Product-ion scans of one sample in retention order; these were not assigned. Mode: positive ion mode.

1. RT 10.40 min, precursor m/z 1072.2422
134.994|33 285.030|48 433.071|127 434.069|83 467.097|193
468.098|85 469.089|36 507.092|460 508.091|146 509.091|122
511.080|40 541.117|999 542.122|439 543.115|279 544.122|92
545.119|36 581.111|133 582.111|70 583.105|50 615.139|246
616.142|151 617.139|125 618.136|35 619.145|30 621.399|46
689.163|37 1003.250|668 1004.251|733 1005.252|539 1006.246|301
1007.248|168 1008.245|73 1009.259|59 1068.206|79 1069.213|47
1070.247|44

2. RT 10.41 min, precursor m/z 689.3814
142.913|175 374.297|60 620.429|42 621.392|999 622.396|445
623.397|100 624.393|28 686.442|77 686.571|237 687.449|23
687.574|132

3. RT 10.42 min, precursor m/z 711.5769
132.961|8 180.153|8 236.227|8 237.091|6 237.220|9
265.253|7 283.247|7 284.254|8 322.264|6 340.277|7
350.294|25 374.295|10 382.318|8 410.354|10 432.342|8
439.202|11 495.267|39 496.272|8 551.335|26 552.331|34
553.355|8 607.387|37 608.397|16 609.398|9 640.410|6
644.429|21 645.424|10 663.453|17 664.461|30 693.556|6
708.172|42 708.599|9 709.170|72 709.519|8 709.602|14
711.577|999

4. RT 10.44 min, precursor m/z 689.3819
142.913|118 167.032|20 239.077|27 300.051|20 301.045|25
341.008|21 346.264|53 347.267|23 355.062|40 356.063|37
357.056|40 358.057|34 359.020|44 360.019|63 361.019|38
374.297|91 375.299|36 404.310|66 429.079|22 432.338|70
620.428|50 621.393|999 622.395|414 623.395|117 624.394|21
686.442|76 686.572|436 687.574|294

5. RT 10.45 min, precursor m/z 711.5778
194.170|31 208.184|25 236.220|75 322.263|94 323.272|42
340.265|31 350.296|162 351.300|26 374.281|26 382.324|37
386.319|29 400.339|25 410.354|55 428.361|37 432.342|25
495.262|211 496.267|50 551.325|216 552.330|77 588.529|29
607.393|166 608.389|77 641.416|26 644.427|128 645.445|54
646.442|40 647.459|26 663.459|57 664.453|87 708.176|169
708.476|41 708.585|33 709.170|246 709.554|43 709.603|44
711.574|999

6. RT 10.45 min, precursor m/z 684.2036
73.010|115 147.040|116 149.020|226 167.032|279 207.012|83
221.066|227 225.025|416 226.027|77 239.078|507 240.077|136
266.982|89 281.035|98 284.996|259 299.048|231 300.046|80
341.008|449 342.008|123 346.263|112 355.060|649 356.061|271
357.059|101 359.019|999 360.020|299 361.016|178 374.297|126
400.976|71 418.985|90 419.990|71 429.082|843 430.085|326
431.082|123 474.995|75 620.428|87 621.392|396 681.570|628
682.571|275

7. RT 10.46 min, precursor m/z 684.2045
73.011|83 147.039|85 149.020|187 167.032|165 207.014|96
221.067|222 222.068|60 225.025|337 226.025|65 239.079|416
240.080|100 266.985|84 281.038|75 284.996|256 299.049|216
300.052|69 301.048|61 341.008|466 342.006|85 343.000|77
355.060|564 356.062|213 357.060|91 359.019|999 360.019|263
361.015|143 374.295|106 400.979|68 418.992|96 429.082|622
430.082|244 431.081|147 614.548|49 621.393|195 681.565|404
682.571|231

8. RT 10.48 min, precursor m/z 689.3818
142.912|123 149.019|53 167.032|53 221.067|64 225.025|106
226.027|64 227.025|68 239.078|122 240.081|77 241.078|86
284.995|57 286.993|74 301.047|95 341.008|96 342.006|65
343.005|98 355.058|148 356.058|96 357.059|218 359.020|250
360.023|235 361.019|269 362.019|95 374.295|49 429.084|112
430.086|110 431.081|180 432.083|94 620.429|114 621.391|999
622.396|394 623.396|88 686.443|134 686.572|265 687.443|46
687.572|112

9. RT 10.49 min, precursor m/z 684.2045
73.011|123 91.024|49 147.041|102 149.020|247 167.032|213
207.012|78 221.066|194 222.068|54 223.045|79 225.025|355
226.024|79 239.078|411 240.080|85 241.075|65 281.038|112
284.996|192 299.050|276 300.049|70 341.007|337 342.009|127
343.004|82 355.060|639 356.062|206 357.059|103 359.020|999
360.019|309 361.018|174 362.014|53 400.976|67 418.988|117
429.082|591 430.085|240 431.080|142 621.391|87 681.567|241
682.570|134

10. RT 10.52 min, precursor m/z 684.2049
73.011|79 147.041|84 149.020|222 167.032|185 207.013|75
221.066|225 222.067|59 223.046|73 225.025|362 226.025|69
239.078|488 240.078|99 241.077|57 266.984|68 281.036|82
284.996|212 295.091|54 299.049|272 300.050|69 341.008|389
342.008|130 343.005|98 355.061|636 356.060|216 357.060|140
359.020|999 360.019|312 361.017|192 400.978|80 418.990|117
429.082|623 430.085|230 431.080|151 489.055|47 681.563|119
682.569|53

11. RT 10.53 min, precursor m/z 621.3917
125.962|23 142.913|315 144.906|34 261.020|17 268.261|13
269.922|22 287.938|14 289.931|30 329.946|14 331.945|60
351.948|24 352.948|17 353.941|19 373.952|34 393.963|91
413.971|80 415.962|34 455.983|67 475.989|48 476.985|14
477.979|108 478.995|18 485.108|27 520.004|15 540.003|293
541.003|32 558.014|159 559.027|19 561.398|33 618.401|29
618.466|21 618.594|16 619.380|21 619.431|41 621.393|999

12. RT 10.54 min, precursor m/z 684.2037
73.010|101 91.024|69 147.040|120 149.021|200 167.032|259
207.013|68 221.065|235 222.070|60 223.044|89 225.025|383
226.026|80 239.078|503 240.079|98 266.985|67 281.037|98
284.997|287 285.995|65 295.089|56 299.049|331 300.050|83
341.006|472 342.008|148 355.060|686 356.060|283 357.060|128
359.019|999 360.020|280 361.019|196 400.976|60 418.990|98
429.082|615 430.083|275 431.081|105 621.396|63 681.566|228
682.572|118

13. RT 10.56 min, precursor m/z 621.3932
125.962|30 142.912|479 144.906|44 158.939|39 230.078|27
289.943|31 291.924|56 310.920|27 311.937|30 329.943|38
331.946|40 351.952|79 353.946|44 373.957|37 393.968|58
411.970|39 413.970|37 415.971|121 416.952|43 455.977|116
457.977|69 475.991|133 477.986|286 478.981|37 540.003|731
541.007|36 558.013|167 559.013|60 577.441|37 618.410|27
618.468|27 618.498|36 618.551|46 619.388|78 619.495|46
621.391|999

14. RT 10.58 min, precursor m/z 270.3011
102.098|28 156.145|31 184.186|25 186.201|327 187.203|55
209.166|31 226.237|133 230.122|28 254.232|38 268.244|43
270.301|999

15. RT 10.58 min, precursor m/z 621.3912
142.913|594 158.945|39 186.940|40 204.959|43 283.247|36
287.933|38 289.934|63 301.057|38 329.952|55 331.938|65
332.934|36 351.948|75 371.951|37 373.950|43 391.966|39
393.963|135 411.980|76 413.972|150 415.965|191 455.985|240
457.976|46 475.983|192 477.984|471 478.982|52 479.991|47
485.115|70 494.004|41 540.003|944 541.006|63 558.017|393
618.460|39 619.395|56 619.447|72 619.524|58 619.572|49
621.392|999

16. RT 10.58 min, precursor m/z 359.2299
158.938|70 301.169|46 357.192|57 359.231|999

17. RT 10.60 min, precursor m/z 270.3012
69.032|56 83.051|65 102.098|29 184.187|43 186.201|442
187.200|60 226.235|135 227.236|31 270.301|999

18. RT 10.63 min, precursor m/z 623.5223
142.912|97 185.927|11 269.919|22 285.940|13 290.921|20
299.048|12 311.937|10 331.945|30 333.939|15 351.952|23
352.931|11 355.065|14 373.951|10 393.961|26 411.977|18
413.968|30 415.964|39 455.977|20 456.985|13 457.987|13
475.989|62 477.986|51 540.002|175 541.003|31 558.013|53
559.140|20 620.428|54 621.392|202 621.518|13 621.571|15
623.521|999

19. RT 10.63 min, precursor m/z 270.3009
109.031|29 184.181|34 186.201|235 187.202|35 203.091|26
226.236|148 268.251|32 270.301|999

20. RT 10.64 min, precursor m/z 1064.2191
149.020|38 240.072|29 281.041|24 299.053|50 341.004|26
355.027|25 355.062|72 356.065|69 357.059|56 359.023|47
361.019|37 371.102|48 373.090|59 415.029|23 429.090|28
477.002|29 551.023|38 565.071|29 929.235|44 930.233|46
931.226|48 932.213|32 1003.236|25 1005.255|32 1064.221|999

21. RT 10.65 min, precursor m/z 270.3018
186.200|431 187.203|86 226.236|130 268.249|70 270.301|999

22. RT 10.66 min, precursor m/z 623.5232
142.913|427 167.974|46 226.931|76 246.905|46 268.975|54
270.966|60 274.916|58 289.932|67 311.935|52 331.941|108
332.926|47 351.953|78 353.948|51 355.061|59 373.958|51
391.972|69 393.966|223 411.973|58 413.969|176 455.986|221
457.980|70 475.994|176 476.997|87 477.988|343 485.107|53
494.005|49 495.991|63 540.007|718 541.009|198 558.015|381
620.428|292 620.513|79 621.394|680 621.549|52 621.950|94
623.525|999

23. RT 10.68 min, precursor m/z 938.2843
149.020|50 167.030|40 221.067|66 223.047|143 225.029|59
237.062|480 238.064|92 239.080|102 266.988|47 268.961|31
281.038|95 284.997|147 285.995|37 297.071|66 299.050|344
300.053|51 301.047|53 341.006|98 342.009|41 355.061|999
356.062|397 357.059|204 358.054|45 359.019|353 360.017|95
361.015|74 371.091|478 372.094|130 373.090|124 415.027|57
429.081|374 430.083|137 431.078|82 445.113|156 446.115|58
447.106|33

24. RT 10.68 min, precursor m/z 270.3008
100.081|35 102.097|54 186.201|390 226.234|148 227.238|40
270.300|999

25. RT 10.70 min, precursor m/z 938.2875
73.011|37 149.019|44 167.032|50 221.067|38 223.046|102
225.026|63 237.062|600 238.063|123 239.072|79 281.037|106
284.996|110 297.070|66 299.049|299 300.050|89 301.045|42
311.087|37 341.008|95 342.008|39 355.060|999 356.061|332
357.059|174 358.060|41 359.019|309 360.018|84 361.018|63
371.092|358 372.094|154 373.087|95 415.029|63 429.083|368
430.083|170 431.080|87 445.115|155 446.115|57 447.115|34
503.105|36

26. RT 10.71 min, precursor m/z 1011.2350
225.017|20 299.041|43 373.064|156 374.063|34 375.060|27
447.086|545 448.087|217 449.084|152 467.093|126 468.096|40
469.095|34 521.106|146 522.110|61 523.107|54 541.118|409
542.118|238 543.117|112 544.119|45 615.143|141 616.140|85
617.136|38 618.146|21 943.246|999 944.249|878 945.245|773
946.247|422 947.246|143 948.245|80

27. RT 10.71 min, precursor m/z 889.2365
73.010|69 91.023|44 147.040|107 149.020|118 167.031|189
207.012|68 221.066|279 222.068|83 225.024|264 226.027|63
239.077|453 240.078|91 241.078|69 281.037|171 284.995|192
286.993|53 295.089|85 299.048|340 300.049|135 301.045|61
341.007|240 342.008|121 343.003|62 355.061|999 356.059|257
357.057|142 359.018|660 360.021|184 361.020|111 373.070|52
400.979|56 415.031|70 429.082|501 430.082|232 431.082|109
503.108|44

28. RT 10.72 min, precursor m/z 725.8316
142.912|42 223.044|70 225.051|54 285.020|38 299.047|83
300.044|43 301.216|33 355.066|66 409.262|61 438.793|35
467.299|44 542.119|36 655.364|33 657.371|41 660.432|35
661.250|34 662.437|41 685.441|246 685.521|46 686.435|94
687.443|63 722.452|39 723.520|39 723.578|38 725.833|999

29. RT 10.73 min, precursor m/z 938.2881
149.020|49 167.032|47 221.066|35 223.045|132 225.025|62
237.062|597 238.063|125 239.075|81 266.985|43 281.037|85
284.996|121 297.070|60 299.049|337 300.049|92 301.048|51
311.085|34 341.008|115 342.009|36 355.060|999 356.060|351
357.058|187 358.057|43 359.019|354 360.019|109 361.017|76
371.092|360 372.093|127 373.086|83 415.030|52 429.082|384
430.083|147 431.080|78 445.113|139 446.115|65 447.111|36
503.103|37

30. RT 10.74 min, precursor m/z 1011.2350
225.017|23 299.045|25 373.065|138 374.065|32 447.085|536
448.086|183 449.085|93 450.082|26 467.096|105 468.095|36
469.089|31 521.106|117 522.107|66 523.108|46 541.117|413
542.121|195 543.119|121 544.118|38 615.139|120 616.143|67
617.136|64 618.138|25 689.154|20 943.246|999 944.248|852
945.245|713 946.243|401 947.245|195 948.242|51

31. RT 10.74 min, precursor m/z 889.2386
73.011|63 147.039|73 149.019|234 167.032|240 207.013|68
221.067|287 222.065|47 225.025|310 239.078|469 240.078|88
241.076|52 266.982|54 281.037|155 282.039|53 284.996|182
285.993|47 295.089|50 299.049|498 300.050|162 301.047|102
341.007|227 342.011|91 343.006|51 355.060|999 356.059|331
357.059|175 359.019|836 360.022|235 361.017|178 373.070|44
415.029|157 416.034|45 418.989|69 429.081|621 430.083|270
431.081|122

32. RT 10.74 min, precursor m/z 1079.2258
447.083|25 943.245|999 944.248|842 945.246|680 946.244|403
947.243|187 948.252|45 1076.244|21 1076.752|23 1077.252|44

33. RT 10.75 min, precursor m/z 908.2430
149.020|28 167.032|35 223.046|201 224.047|34 225.039|38
266.983|45 267.982|32 281.036|95 283.036|29 284.996|126
285.994|43 297.071|163 298.067|25 299.049|363 300.047|100
301.052|55 341.008|99 343.005|33 355.061|999 356.060|323
357.057|212 358.059|54 359.018|298 360.023|63 361.019|39
371.092|453 372.094|169 373.085|144 374.092|44 415.029|31
429.083|278 430.083|104 431.080|77 445.114|151 446.120|54
447.109|37

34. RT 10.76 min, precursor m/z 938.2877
73.011|32 149.019|40 167.032|47 221.066|39 223.046|112
225.025|71 237.062|610 238.063|131 239.070|64 266.983|43
281.036|112 284.996|122 297.070|61 299.048|293 300.049|74
301.046|44 311.086|35 341.008|124 342.009|34 355.061|999
356.061|346 357.058|194 358.061|50 359.020|339 360.019|115
361.019|74 371.093|409 372.093|141 373.086|80 415.029|50
429.082|372 430.083|153 431.080|84 445.115|129 446.115|60
503.104|40

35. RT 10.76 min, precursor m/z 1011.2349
225.016|25 373.065|124 374.065|29 375.063|20 447.086|494
448.085|180 449.084|106 450.084|21 467.095|105 468.099|56
469.097|27 521.107|115 522.105|44 523.108|36 541.119|455
542.120|206 543.116|145 544.119|48 615.138|138 616.139|72
617.142|36 943.247|999 944.247|851 945.245|740 946.247|418
947.245|150 948.240|59

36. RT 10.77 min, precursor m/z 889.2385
73.009|73 147.041|86 149.019|218 167.032|228 207.011|54
221.066|314 222.067|81 225.025|328 226.025|68 239.078|516
240.079|126 241.078|80 266.986|63 281.037|178 282.037|54
284.996|213 295.090|67 299.049|548 300.049|141 301.046|103
341.008|265 342.007|90 344.966|50 355.060|999 356.060|335
357.058|179 359.019|842 360.019|283 361.018|150 400.978|47
415.030|114 418.989|67 429.082|678 430.082|285 431.081|151
475.001|60

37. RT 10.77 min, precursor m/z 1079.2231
355.058|36 356.060|22 357.059|35 447.103|29 943.246|999
944.247|903 945.247|789 946.247|430 947.243|159 948.255|58
949.236|21 1077.259|90

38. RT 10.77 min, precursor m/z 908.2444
149.018|25 167.032|44 223.045|278 224.046|52 225.028|63
239.078|29 266.983|36 281.038|133 282.038|32 283.037|26
284.997|148 285.995|70 286.993|31 297.068|127 299.049|308
300.048|106 301.047|63 341.006|72 355.060|999 356.061|282
357.059|190 358.059|51 359.019|294 360.021|74 361.012|31
371.092|518 372.091|178 373.089|95 374.081|24 415.023|26
429.083|297 430.083|143 431.085|87 445.112|137 446.115|49
447.116|34

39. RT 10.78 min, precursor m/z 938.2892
149.020|57 167.032|49 221.066|35 223.046|116 225.026|71
237.063|600 238.063|128 239.075|82 266.985|38 281.037|96
284.997|126 285.997|32 297.070|63 299.049|323 300.050|83
301.048|50 311.086|45 341.008|105 342.010|32 355.061|999
356.061|318 357.059|206 358.059|35 359.019|339 360.020|108
361.018|59 371.093|366 372.093|155 373.086|80 415.030|55
429.083|372 430.084|165 431.082|82 445.115|125 446.115|52
447.113|35

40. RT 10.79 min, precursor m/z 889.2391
73.011|51 147.040|107 149.019|212 167.033|222 207.013|90
221.066|327 225.025|304 226.026|70 239.079|552 240.079|137
266.987|49 281.038|138 284.997|230 285.998|47 295.090|59
299.049|576 300.051|136 301.046|72 341.008|291 342.010|100
343.004|56 344.967|55 355.061|999 356.061|348 357.059|199
359.020|808 360.020|260 361.017|159 373.072|57 400.977|58
415.030|138 416.030|61 418.992|96 429.083|676 430.084|278
431.082|144

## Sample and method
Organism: Rivulariaceae (cyanobacteria)
Instrument: maXis
Preparation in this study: Cyanobacteria extracts and SPE fractions; UltiMate 3000 UPLC, Kinetex 1.7 um C18 column (50x2.1 mm), maXis Impact HD Q-TOF, ESI.
Extract: crude extract
Method: C18 reversed phase LC-MS/MS, maXis Q-TOF, ESI
Study: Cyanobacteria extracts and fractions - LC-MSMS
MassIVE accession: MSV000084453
